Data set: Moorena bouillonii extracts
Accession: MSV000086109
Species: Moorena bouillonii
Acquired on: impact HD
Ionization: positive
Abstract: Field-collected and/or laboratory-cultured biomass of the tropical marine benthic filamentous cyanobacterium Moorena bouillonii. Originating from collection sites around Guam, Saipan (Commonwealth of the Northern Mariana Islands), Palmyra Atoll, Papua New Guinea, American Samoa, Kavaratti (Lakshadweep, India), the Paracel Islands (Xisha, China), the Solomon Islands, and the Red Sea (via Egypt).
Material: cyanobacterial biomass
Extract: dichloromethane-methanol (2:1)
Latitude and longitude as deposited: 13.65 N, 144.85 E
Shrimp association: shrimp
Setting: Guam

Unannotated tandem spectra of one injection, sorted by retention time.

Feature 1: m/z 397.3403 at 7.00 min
peakList = [(69.035, 237), (83.054, 176), (97.035, 740), (109.037, 999), (110.040, 99), (123.054, 106), (125.106, 71), (312.316, 270), (313.319, 147), (397.339, 399)]

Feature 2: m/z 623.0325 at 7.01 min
peakList = [(331.945, 101), (393.963, 142), (413.970, 106), (415.967, 110), (455.985, 134), (475.989, 167), (477.986, 289), (540.004, 852), (558.015, 283), (623.032, 999)]

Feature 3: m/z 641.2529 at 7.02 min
peakList = [(283.252, 211), (537.203, 999), (538.207, 346), (539.202, 362), (555.216, 99), (599.203, 325), (600.208, 138), (601.201, 150), (639.439, 150), (641.253, 414)]

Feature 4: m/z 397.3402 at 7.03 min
peakList = [(69.036, 174), (83.054, 146), (97.035, 663), (109.037, 999), (110.041, 74), (123.055, 87), (125.107, 79), (312.316, 310), (313.320, 214), (397.340, 432)]

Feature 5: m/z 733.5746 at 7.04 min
peakList = [(100.083, 580), (146.094, 557), (205.141, 570), (236.185, 999), (254.198, 391), (332.212, 384), (350.225, 907), (381.305, 531), (477.327, 397), (733.577, 560)]

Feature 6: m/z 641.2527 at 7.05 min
peakList = [(283.251, 146), (501.225, 106), (537.204, 999), (538.206, 358), (539.201, 394), (599.205, 334), (600.208, 124), (601.203, 130), (639.440, 131), (641.252, 416)]

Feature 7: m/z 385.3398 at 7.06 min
peakList = [(95.056, 83), (97.035, 592), (98.039, 52), (109.037, 999), (110.040, 76), (123.054, 177), (149.109, 61), (159.095, 80), (367.328, 133), (385.340, 357)]

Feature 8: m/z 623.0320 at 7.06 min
peakList = [(393.965, 193), (413.972, 124), (415.967, 114), (455.983, 180), (475.990, 205), (477.987, 357), (540.004, 862), (541.007, 129), (558.015, 316), (623.031, 999)]

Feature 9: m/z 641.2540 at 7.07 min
peakList = [(255.218, 140), (283.250, 415), (311.285, 151), (537.202, 999), (538.204, 342), (539.201, 330), (599.207, 314), (601.202, 134), (639.439, 572), (641.253, 380)]

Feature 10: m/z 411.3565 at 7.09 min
peakList = [(97.035, 687), (109.037, 999), (109.073, 113), (121.075, 113), (123.054, 181), (135.092, 109), (159.095, 99), (313.244, 113), (409.340, 99), (411.356, 437)]

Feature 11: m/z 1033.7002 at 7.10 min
peakList = [(210.132, 38), (262.129, 28), (440.286, 15), (474.290, 10), (489.288, 25), (616.392, 55), (617.398, 14), (997.727, 22), (1030.505, 13), (1033.700, 999)]

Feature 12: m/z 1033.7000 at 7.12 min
peakList = [(210.131, 43), (224.149, 12), (262.129, 21), (362.186, 15), (489.293, 17), (616.395, 47), (997.723, 28), (998.724, 15), (1030.508, 15), (1033.700, 999)]

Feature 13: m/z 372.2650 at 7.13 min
peakList = [(147.998, 28), (149.007, 79), (150.012, 29), (162.015, 131), (176.032, 18), (190.050, 23), (204.066, 19), (246.116, 15), (260.134, 18), (372.264, 999)]

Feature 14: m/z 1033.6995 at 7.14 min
peakList = [(210.132, 40), (224.148, 12), (262.128, 28), (404.311, 10), (489.289, 16), (616.393, 52), (617.398, 19), (997.723, 31), (998.722, 18), (1033.699, 999)]

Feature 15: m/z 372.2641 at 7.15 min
peakList = [(147.999, 31), (149.006, 80), (150.013, 32), (162.015, 145), (163.022, 17), (176.032, 30), (190.049, 35), (218.083, 20), (316.199, 16), (372.264, 999)]

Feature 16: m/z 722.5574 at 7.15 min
peakList = [(100.083, 318), (146.094, 999), (191.124, 224), (209.136, 536), (219.121, 260), (255.144, 144), (354.256, 144), (424.266, 131), (442.275, 227), (722.556, 297)]

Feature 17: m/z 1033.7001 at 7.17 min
peakList = [(210.131, 39), (262.128, 32), (362.185, 16), (440.287, 10), (489.291, 21), (616.392, 63), (617.397, 19), (997.724, 48), (998.726, 20), (1033.699, 999)]

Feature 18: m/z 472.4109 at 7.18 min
peakList = [(107.021, 175), (112.084, 105), (284.283, 960), (285.287, 205), (366.365, 999), (367.367, 268), (368.374, 46), (472.410, 118)]

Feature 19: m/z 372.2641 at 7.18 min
peakList = [(147.999, 38), (149.005, 80), (150.013, 34), (162.015, 115), (163.021, 28), (176.033, 36), (204.067, 24), (369.422, 19), (370.246, 29), (372.264, 999)]

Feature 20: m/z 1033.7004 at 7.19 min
peakList = [(210.131, 51), (262.129, 31), (362.186, 17), (489.289, 22), (616.392, 57), (617.398, 18), (997.722, 56), (998.724, 33), (999.730, 13), (1033.700, 999)]

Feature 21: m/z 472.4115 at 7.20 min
peakList = [(107.020, 199), (112.085, 95), (284.283, 999), (285.286, 201), (366.365, 946), (367.368, 261), (368.372, 45), (472.413, 111)]

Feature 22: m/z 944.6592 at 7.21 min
peakList = [(210.131, 340), (447.278, 809), (504.303, 281), (560.367, 999), (561.371, 270), (576.360, 336), (632.389, 632), (633.391, 310), (634.405, 437), (944.663, 329)]

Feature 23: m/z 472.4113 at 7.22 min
peakList = [(107.021, 177), (112.084, 113), (284.283, 999), (285.286, 191), (366.365, 891), (367.370, 200), (472.410, 99)]

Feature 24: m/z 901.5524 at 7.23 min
peakList = [(531.238, 433), (545.254, 254), (546.260, 336), (604.267, 825), (605.273, 348), (625.266, 270), (659.287, 625), (660.290, 288), (899.534, 249), (901.551, 999)]

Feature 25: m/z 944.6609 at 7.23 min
peakList = [(210.132, 290), (447.278, 851), (504.302, 308), (560.366, 999), (561.369, 305), (576.362, 271), (632.389, 690), (633.390, 270), (634.404, 426), (944.658, 339)]

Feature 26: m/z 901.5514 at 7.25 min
peakList = [(503.241, 262), (531.237, 603), (532.240, 224), (545.253, 327), (546.259, 336), (604.268, 989), (605.271, 441), (659.287, 707), (660.293, 307), (901.551, 999)]

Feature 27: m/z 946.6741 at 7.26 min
peakList = [(447.278, 305), (504.303, 102), (560.365, 369), (561.367, 102), (576.361, 107), (632.386, 189), (633.389, 114), (634.402, 157), (944.665, 115), (946.674, 999)]

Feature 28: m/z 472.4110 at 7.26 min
peakList = [(107.021, 149), (112.084, 112), (284.283, 999), (285.286, 156), (366.365, 881), (367.368, 231), (472.411, 111)]

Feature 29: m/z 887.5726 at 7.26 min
peakList = [(531.236, 135), (591.260, 999), (592.263, 374), (608.262, 169), (609.271, 468), (610.272, 180), (632.388, 425), (633.390, 143), (885.554, 145), (887.572, 270)]

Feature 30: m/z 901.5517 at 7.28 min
peakList = [(503.241, 268), (531.236, 551), (545.252, 301), (546.259, 371), (604.267, 929), (605.270, 373), (625.267, 208), (659.287, 703), (660.290, 302), (901.552, 999)]

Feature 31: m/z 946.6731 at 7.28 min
peakList = [(447.278, 330), (504.303, 100), (560.365, 380), (561.367, 121), (576.362, 100), (632.388, 202), (633.391, 103), (634.402, 166), (944.658, 99), (946.674, 999)]

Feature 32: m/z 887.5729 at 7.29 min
peakList = [(531.237, 154), (591.260, 999), (592.264, 389), (608.263, 132), (609.270, 460), (610.275, 161), (632.388, 594), (633.394, 206), (885.557, 170), (887.576, 247)]

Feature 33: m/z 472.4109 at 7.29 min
peakList = [(93.040, 74), (107.020, 154), (112.084, 142), (284.283, 836), (285.285, 309), (366.365, 999), (367.366, 221), (438.270, 117), (469.457, 75), (470.378, 111)]

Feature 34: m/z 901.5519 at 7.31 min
peakList = [(503.241, 270), (531.237, 503), (545.253, 308), (546.261, 369), (604.268, 912), (605.272, 417), (625.264, 254), (659.287, 718), (660.291, 287), (901.552, 999)]

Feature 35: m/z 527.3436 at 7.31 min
peakList = [(248.113, 19), (253.140, 26), (415.215, 39), (416.219, 10), (455.250, 11), (456.254, 31), (457.261, 14), (488.244, 18), (525.446, 20), (527.344, 999)]

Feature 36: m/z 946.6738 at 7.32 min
peakList = [(210.130, 91), (262.129, 108), (447.277, 177), (560.367, 230), (561.367, 86), (616.394, 123), (632.393, 116), (633.394, 87), (634.401, 98), (946.674, 999)]

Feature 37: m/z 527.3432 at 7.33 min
peakList = [(253.141, 20), (267.082, 14), (415.215, 36), (416.216, 11), (455.247, 16), (456.253, 37), (457.258, 16), (488.247, 27), (525.446, 16), (527.343, 999)]

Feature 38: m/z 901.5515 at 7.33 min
peakList = [(210.132, 354), (503.242, 342), (531.236, 547), (546.260, 481), (604.268, 999), (605.274, 350), (625.266, 791), (659.288, 660), (899.541, 387), (901.553, 974)]

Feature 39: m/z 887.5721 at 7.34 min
peakList = [(531.237, 179), (591.260, 999), (592.264, 353), (608.262, 159), (609.270, 462), (610.274, 188), (632.389, 880), (633.391, 272), (885.558, 309), (887.570, 288)]

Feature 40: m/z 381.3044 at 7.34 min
peakList = [(100.083, 281), (109.075, 86), (110.070, 93), (146.094, 173), (177.145, 87), (236.186, 539), (237.190, 88), (254.198, 999), (255.200, 187), (381.304, 202)]

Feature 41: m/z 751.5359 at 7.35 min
peakList = [(311.245, 20), (313.267, 20), (381.303, 24), (451.351, 27), (495.291, 146), (496.293, 51), (497.303, 72), (498.308, 17), (749.565, 18), (751.535, 999)]

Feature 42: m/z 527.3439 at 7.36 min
peakList = [(233.094, 9), (248.112, 9), (253.142, 22), (415.215, 33), (455.245, 15), (456.256, 32), (457.261, 15), (488.247, 22), (525.444, 43), (527.344, 999)]

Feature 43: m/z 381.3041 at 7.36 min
peakList = [(100.082, 292), (146.094, 267), (205.142, 143), (208.185, 77), (236.186, 511), (254.198, 999), (255.201, 159), (322.262, 85), (335.297, 98), (381.303, 290)]

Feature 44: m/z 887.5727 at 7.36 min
peakList = [(531.238, 150), (591.259, 795), (592.262, 312), (608.264, 115), (609.270, 423), (610.274, 150), (632.388, 999), (633.392, 362), (885.557, 228), (887.573, 228)]

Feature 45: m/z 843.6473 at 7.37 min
peakList = [(360.243, 259), (388.238, 491), (390.254, 487), (403.288, 690), (485.333, 262), (501.327, 762), (502.330, 222), (515.343, 999), (516.349, 562), (843.646, 814)]

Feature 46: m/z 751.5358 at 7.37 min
peakList = [(100.083, 21), (311.248, 21), (381.307, 29), (495.288, 160), (496.288, 46), (497.304, 100), (498.310, 25), (749.528, 21), (749.559, 26), (751.535, 999)]

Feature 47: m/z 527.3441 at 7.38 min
peakList = [(233.095, 20), (253.140, 24), (415.214, 37), (416.216, 14), (455.249, 14), (456.254, 41), (457.256, 12), (488.245, 20), (525.449, 37), (527.343, 999)]

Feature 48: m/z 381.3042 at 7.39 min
peakList = [(95.055, 122), (100.084, 317), (110.069, 115), (146.094, 219), (208.189, 115), (236.186, 492), (254.197, 999), (255.199, 146), (335.298, 104), (381.303, 159)]

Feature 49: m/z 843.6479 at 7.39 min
peakList = [(388.239, 578), (390.254, 496), (403.287, 745), (404.291, 241), (485.331, 312), (487.308, 218), (501.328, 575), (515.344, 999), (516.348, 651), (843.646, 803)]

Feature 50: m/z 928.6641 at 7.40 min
peakList = [(210.131, 41), (262.127, 53), (352.163, 20), (362.186, 35), (479.271, 25), (489.291, 29), (616.392, 81), (617.399, 23), (926.683, 20), (928.664, 999)]

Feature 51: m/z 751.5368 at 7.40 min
peakList = [(311.248, 14), (313.263, 15), (381.306, 26), (495.288, 121), (496.294, 46), (497.307, 81), (498.312, 26), (749.505, 25), (749.550, 17), (751.536, 999)]

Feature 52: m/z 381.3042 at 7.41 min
peakList = [(100.084, 215), (121.075, 83), (146.093, 186), (208.190, 96), (236.185, 428), (237.188, 111), (254.198, 999), (255.199, 187), (335.295, 156), (381.303, 154)]

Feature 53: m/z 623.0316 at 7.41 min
peakList = [(331.945, 133), (393.964, 220), (413.970, 142), (415.967, 118), (455.982, 186), (475.990, 197), (477.987, 378), (540.004, 971), (558.015, 290), (623.031, 999)]

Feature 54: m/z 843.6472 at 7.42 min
peakList = [(388.239, 561), (390.254, 533), (403.287, 814), (487.313, 293), (501.328, 587), (515.344, 999), (516.348, 619), (593.276, 300), (841.594, 390), (843.646, 795)]

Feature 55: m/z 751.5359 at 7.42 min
peakList = [(311.246, 16), (381.303, 63), (382.309, 21), (495.289, 146), (496.292, 44), (497.306, 103), (498.309, 22), (748.545, 16), (749.524, 32), (751.536, 999)]

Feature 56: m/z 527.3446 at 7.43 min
peakList = [(151.011, 163), (207.130, 114), (233.095, 579), (248.112, 154), (251.122, 61), (253.141, 578), (276.111, 82), (381.304, 75), (525.449, 717), (527.345, 999)]

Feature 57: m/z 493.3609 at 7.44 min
peakList = [(100.083, 195), (113.032, 292), (146.094, 152), (236.185, 401), (254.198, 999), (255.200, 176), (350.260, 89), (363.293, 126), (381.303, 995), (382.307, 300)]

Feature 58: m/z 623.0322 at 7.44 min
peakList = [(393.964, 165), (413.972, 117), (415.967, 129), (455.984, 137), (475.989, 167), (477.986, 359), (540.004, 828), (541.006, 94), (558.014, 291), (623.032, 999)]

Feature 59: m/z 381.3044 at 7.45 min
peakList = [(100.084, 386), (109.074, 85), (110.069, 129), (146.093, 253), (193.064, 86), (236.186, 551), (237.189, 204), (254.198, 999), (255.203, 175), (381.305, 135)]

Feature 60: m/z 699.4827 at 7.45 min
peakList = [(311.284, 224), (312.289, 58), (527.402, 42), (613.443, 262), (614.444, 89), (696.551, 30), (696.648, 38), (697.506, 28), (697.631, 58), (699.482, 999)]

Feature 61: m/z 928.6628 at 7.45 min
peakList = [(210.130, 55), (262.128, 60), (362.182, 27), (489.287, 37), (602.374, 68), (616.395, 64), (617.397, 33), (635.372, 35), (926.674, 30), (928.663, 999)]

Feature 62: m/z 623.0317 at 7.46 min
peakList = [(393.965, 202), (413.971, 124), (415.967, 136), (455.983, 159), (475.990, 212), (477.987, 367), (540.004, 925), (541.007, 140), (558.015, 287), (623.032, 999)]

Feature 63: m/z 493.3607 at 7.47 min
peakList = [(100.083, 206), (113.032, 372), (146.094, 178), (236.185, 312), (254.198, 749), (255.199, 131), (350.262, 98), (363.292, 110), (381.304, 999), (382.305, 266)]

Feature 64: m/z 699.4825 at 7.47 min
peakList = [(311.284, 313), (312.287, 85), (527.400, 44), (613.444, 263), (614.445, 116), (615.447, 35), (696.547, 39), (696.653, 79), (697.634, 104), (699.483, 999)]

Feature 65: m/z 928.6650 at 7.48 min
peakList = [(210.131, 47), (262.128, 87), (479.273, 44), (489.290, 39), (602.375, 140), (603.386, 63), (616.390, 66), (635.380, 57), (688.422, 45), (928.667, 999)]

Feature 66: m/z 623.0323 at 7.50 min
peakList = [(393.964, 204), (413.970, 112), (415.965, 98), (455.982, 155), (475.990, 189), (477.984, 353), (540.004, 864), (541.008, 126), (558.016, 315), (623.033, 999)]

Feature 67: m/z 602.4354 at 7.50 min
peakList = [(90.061, 999), (91.023, 233), (105.041, 298), (117.044, 446), (119.058, 187), (131.060, 132), (599.472, 134), (599.499, 166), (600.501, 216), (602.438, 224)]

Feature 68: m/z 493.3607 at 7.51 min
peakList = [(100.083, 320), (113.032, 280), (146.094, 430), (236.185, 346), (254.197, 942), (255.202, 159), (350.262, 152), (363.293, 109), (381.305, 999), (382.311, 274)]

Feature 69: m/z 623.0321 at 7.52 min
peakList = [(331.944, 129), (393.963, 204), (413.971, 112), (415.967, 169), (455.982, 188), (475.991, 179), (477.987, 369), (540.004, 939), (558.014, 287), (623.032, 999)]

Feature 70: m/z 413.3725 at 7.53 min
peakList = [(95.056, 104), (97.035, 668), (109.036, 999), (110.040, 186), (123.054, 148), (133.077, 110), (149.109, 128), (173.111, 90), (395.361, 110), (413.372, 542)]

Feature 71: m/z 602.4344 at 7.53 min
peakList = [(90.061, 999), (91.024, 253), (105.041, 235), (117.043, 566), (119.059, 199), (149.109, 153), (173.111, 177), (201.145, 162), (600.488, 227), (602.440, 425)]

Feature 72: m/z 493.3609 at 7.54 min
peakList = [(100.082, 195), (113.032, 271), (146.093, 162), (236.185, 224), (254.197, 743), (255.200, 175), (350.263, 82), (363.294, 112), (381.304, 999), (382.307, 216)]

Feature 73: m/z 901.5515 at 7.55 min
peakList = [(520.245, 356), (533.254, 283), (572.239, 313), (592.268, 260), (593.275, 790), (594.277, 276), (625.266, 308), (869.525, 340), (870.531, 213), (901.551, 999)]

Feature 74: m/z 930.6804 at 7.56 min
peakList = [(319.226, 122), (431.280, 156), (544.370, 206), (602.377, 365), (603.380, 218), (620.385, 123), (635.375, 169), (688.415, 165), (928.663, 736), (930.679, 999)]

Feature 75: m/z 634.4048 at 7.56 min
peakList = [(210.132, 156), (225.057, 351), (239.073, 60), (352.164, 369), (353.168, 70), (366.182, 97), (462.243, 61), (479.268, 267), (480.274, 65), (634.405, 999)]

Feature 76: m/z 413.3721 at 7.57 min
peakList = [(81.038, 81), (95.056, 86), (97.036, 605), (109.037, 999), (109.073, 92), (123.054, 148), (123.090, 106), (159.096, 103), (395.357, 85), (413.371, 522)]

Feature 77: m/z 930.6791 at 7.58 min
peakList = [(544.369, 197), (591.218, 84), (602.379, 396), (603.384, 210), (620.388, 127), (635.284, 109), (635.377, 157), (688.416, 146), (928.667, 522), (930.679, 999)]

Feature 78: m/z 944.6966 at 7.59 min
peakList = [(333.240, 103), (558.385, 103), (616.393, 421), (617.397, 206), (634.403, 251), (635.406, 104), (649.391, 137), (702.429, 259), (703.433, 84), (944.694, 999)]

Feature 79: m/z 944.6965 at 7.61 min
peakList = [(333.240, 99), (431.284, 94), (558.385, 110), (616.394, 516), (617.395, 228), (632.388, 102), (634.404, 243), (649.392, 134), (702.433, 247), (944.695, 999)]

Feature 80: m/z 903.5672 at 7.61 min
peakList = [(538.256, 235), (565.243, 319), (575.263, 268), (593.276, 496), (624.260, 207), (625.265, 999), (626.269, 466), (885.559, 209), (901.551, 334), (903.569, 919)]

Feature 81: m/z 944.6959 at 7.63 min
peakList = [(333.243, 106), (445.299, 100), (558.388, 131), (616.394, 501), (617.398, 221), (632.388, 105), (634.406, 188), (649.391, 145), (702.432, 247), (944.696, 999)]

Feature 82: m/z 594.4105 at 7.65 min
peakList = [(210.132, 999), (211.135, 135), (224.148, 419), (225.153, 57)]

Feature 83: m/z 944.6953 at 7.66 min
peakList = [(333.242, 122), (445.299, 122), (558.387, 158), (616.393, 425), (617.398, 196), (632.388, 93), (634.402, 146), (649.392, 171), (702.433, 193), (944.695, 999)]

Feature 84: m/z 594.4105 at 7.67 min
peakList = [(210.132, 999), (211.134, 170), (224.148, 397), (225.151, 73)]

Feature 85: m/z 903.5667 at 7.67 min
peakList = [(538.254, 268), (565.244, 307), (592.266, 269), (593.274, 925), (594.280, 322), (625.266, 896), (626.271, 361), (885.558, 253), (901.553, 474), (903.568, 999)]

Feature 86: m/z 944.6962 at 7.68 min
peakList = [(333.243, 171), (445.300, 142), (558.387, 197), (616.394, 550), (617.398, 251), (632.389, 116), (634.403, 183), (649.393, 203), (702.432, 237), (944.696, 999)]

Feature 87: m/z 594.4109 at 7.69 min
peakList = [(210.131, 999), (211.135, 130), (224.148, 378)]

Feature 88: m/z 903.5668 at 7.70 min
peakList = [(520.245, 192), (538.256, 193), (565.245, 219), (592.263, 229), (593.275, 999), (594.279, 338), (625.267, 653), (626.268, 267), (901.551, 420), (903.567, 858)]

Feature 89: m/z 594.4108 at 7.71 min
peakList = [(210.131, 999), (211.135, 138), (224.148, 290), (225.150, 54)]

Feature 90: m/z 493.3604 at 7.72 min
peakList = [(100.083, 167), (113.032, 361), (146.094, 156), (236.186, 310), (254.197, 934), (255.201, 145), (363.299, 95), (381.303, 999), (382.310, 224), (493.362, 81)]

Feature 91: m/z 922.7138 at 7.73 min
peakList = [(210.132, 999), (211.135, 150), (224.148, 233), (919.563, 41), (920.565, 41)]

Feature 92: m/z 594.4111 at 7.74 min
peakList = [(210.131, 999), (211.135, 133), (224.148, 307), (225.151, 48)]

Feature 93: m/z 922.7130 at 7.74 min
peakList = [(210.131, 999), (211.135, 130), (224.148, 158), (919.572, 46), (920.568, 48)]

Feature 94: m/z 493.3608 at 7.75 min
peakList = [(100.083, 171), (113.032, 436), (146.094, 280), (236.185, 276), (254.197, 645), (255.201, 176), (350.263, 108), (363.293, 115), (381.303, 999), (382.305, 365)]

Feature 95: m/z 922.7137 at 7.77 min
peakList = [(210.131, 999), (211.135, 160), (224.148, 125), (594.413, 43), (919.563, 63), (920.570, 50)]

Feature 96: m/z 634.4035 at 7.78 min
peakList = [(124.995, 63), (210.130, 194), (225.057, 459), (352.164, 404), (366.180, 97), (479.270, 287), (609.456, 66), (631.501, 67), (632.497, 69), (634.404, 999)]

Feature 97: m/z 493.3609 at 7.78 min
peakList = [(100.083, 94), (113.033, 257), (146.093, 85), (236.185, 310), (254.198, 858), (255.201, 158), (350.259, 87), (363.293, 108), (381.304, 999), (382.307, 299)]

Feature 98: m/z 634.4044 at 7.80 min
peakList = [(210.133, 109), (225.057, 413), (239.076, 77), (255.217, 64), (352.164, 388), (479.268, 198), (609.443, 58), (631.498, 79), (632.486, 67), (634.405, 999)]

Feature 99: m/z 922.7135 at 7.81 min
peakList = [(210.132, 999), (211.135, 129), (224.145, 40), (476.216, 52), (622.280, 52), (919.564, 109), (920.566, 91)]

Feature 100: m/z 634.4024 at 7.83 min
peakList = [(210.132, 140), (225.059, 344), (352.163, 411), (353.166, 108), (366.178, 127), (479.269, 283), (480.270, 96), (609.448, 90), (631.514, 139), (634.403, 999)]
